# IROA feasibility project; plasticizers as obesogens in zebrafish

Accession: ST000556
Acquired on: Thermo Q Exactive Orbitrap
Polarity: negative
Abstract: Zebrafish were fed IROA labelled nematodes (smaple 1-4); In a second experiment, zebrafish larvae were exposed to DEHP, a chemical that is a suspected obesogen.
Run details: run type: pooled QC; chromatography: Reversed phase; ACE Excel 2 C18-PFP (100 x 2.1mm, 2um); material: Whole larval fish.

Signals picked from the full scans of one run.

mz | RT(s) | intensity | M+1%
433.177 | 458 | 2.7e4 | -
145.085 | 458 | 2.5e4 | -
209.068 | 458 | 2.1e4 | -
180.078 | 458 | 2.0e4 | -
108.020 | 458 | 9.3e4 | -
511.198 | 458 | 9.1e4 | -
140.047 | 458 | 8.6e4 | -
127.051 | 458 | 8.1e4 | -
148.051 | 458 | 7.5e4 | -
206.407 | 458 | 4.7e4 | -
673.302 | 458 | 4.5e4 | -
139.051 | 458 | 4.2e4 | -
681.320 | 458 | 3.8e4 | -
130.041 | 458 | 3.5e4 | -
75.030 | 458 | 3.5e4 | -
119.025 | 458 | 3.4e4 | -
154.062 | 458 | 3.1e4 | -
118.041 | 458 | 3.0e4 | -
201.077 | 458 | 2.9e4 | -
903.394 | 458 | 2.8e4 | -
181.073 | 458 | 2.4e4 | -
679.314 | 458 | 1.6e4 | -
136.051 | 459 | 1.2e5 | -
214.447 | 459 | 1.2e5 | -
92.025 | 459 | 9.0e4 | -
134.036 | 459 | 8.1e4 | -
76.030 | 459 | 7.5e4 | -
169.126 | 459 | 6.9e4 | -
164.047 | 459 | 6.8e4 | -
155.046 | 459 | 6.5e4 | -
206.411 | 459 | 6.2e4 | -
152.100 | 459 | 5.7e4 | -
191.020 | 459 | 5.6e4 | -
672.303 | 459 | 5.4e4 | -
121.041 | 459 | 5.0e4 | -
120.057 | 459 | 4.8e4 | -
166.062 | 459 | 4.4e4 | -
135.020 | 459 | 4.1e4 | -
459.184 | 459 | 3.6e4 | -
194.056 | 459 | 3.5e4 | -
434.183 | 459 | 3.2e4 | -
222.097 | 459 | 3.1e4 | -
249.092 | 459 | 3.0e4 | -
149.047 | 459 | 2.9e4 | -
176.046 | 459 | 2.9e4 | -
157.062 | 459 | 2.7e4 | -
229.071 | 459 | 1.8e4 | -
200.068 | 459 | 1.8e4 | -
141.067 | 459 | 1.5e4 | -
213.790 | 459 | 1.4e5 | -
132.995 | 459 | 1.3e5 | -
674.298 | 459 | 1.3e5 | 29
252.093 | 459 | 1.2e5 | -
682.314 | 459 | 9.8e4 | -
326.096 | 459 | 9.0e4 | -
432.173 | 459 | 8.9e4 | -
430.244 | 459 | 8.0e4 | -
412.204 | 459 | 6.8e4 | -
666.282 | 459 | 6.4e4 | -
295.049 | 459 | 5.9e4 | -
205.790 | 459 | 5.8e4 | -
230.114 | 459 | 5.6e4 | -
467.201 | 459 | 3.7e4 | -
131.998 | 459 | 3.5e4 | -
116.025 | 459 | 3.4e4 | -
259.120 | 459 | 3.3e4 | -
157.051 | 459 | 2.7e4 | -
112.015 | 459 | 2.7e4 | -
680.317 | 459 | 9.9e4 | -
92.007 | 459 | 9.8e4 | -
312.095 | 459 | 8.2e4 | -
427.240 | 459 | 6.8e4 | -
236.102 | 459 | 5.6e4 | -
94.980 | 459 | 4.9e4 | -
93.007 | 459 | 4.7e4 | -
417.205 | 459 | 4.6e4 | -
80.974 | 459 | 4.4e4 | -
228.099 | 459 | 3.9e4 | -
449.221 | 459 | 3.5e4 | -
698.287 | 459 | 3.0e4 | -
189.077 | 459 | 2.9e4 | -
258.108 | 459 | 2.6e4 | -
184.991 | 459 | 1.5e4 | -
671.286 | 459 | 1.5e4 | -
133.014 | 459 | 7.6e4 | -
688.338 | 459 | 6.1e4 | -
163.063 | 459 | 5.5e4 | -
117.019 | 459 | 5.0e4 | -
271.141 | 459 | 4.4e4 | -
150.067 | 459 | 3.2e4 | -
121.052 | 459 | 3.1e4 | -
178.062 | 459 | 2.6e4 | -
304.076 | 459 | 2.4e4 | -
171.067 | 459 | 1.9e4 | -
115.004 | 459 | 1.6e4 | -
502.161 | 459 | 1.5e4 | -
131.036 | 459 | 3.9e4 | -
210.973 | 459 | 3.8e4 | -
283.109 | 459 | 3.7e4 | -
129.019 | 459 | 2.7e4 | -
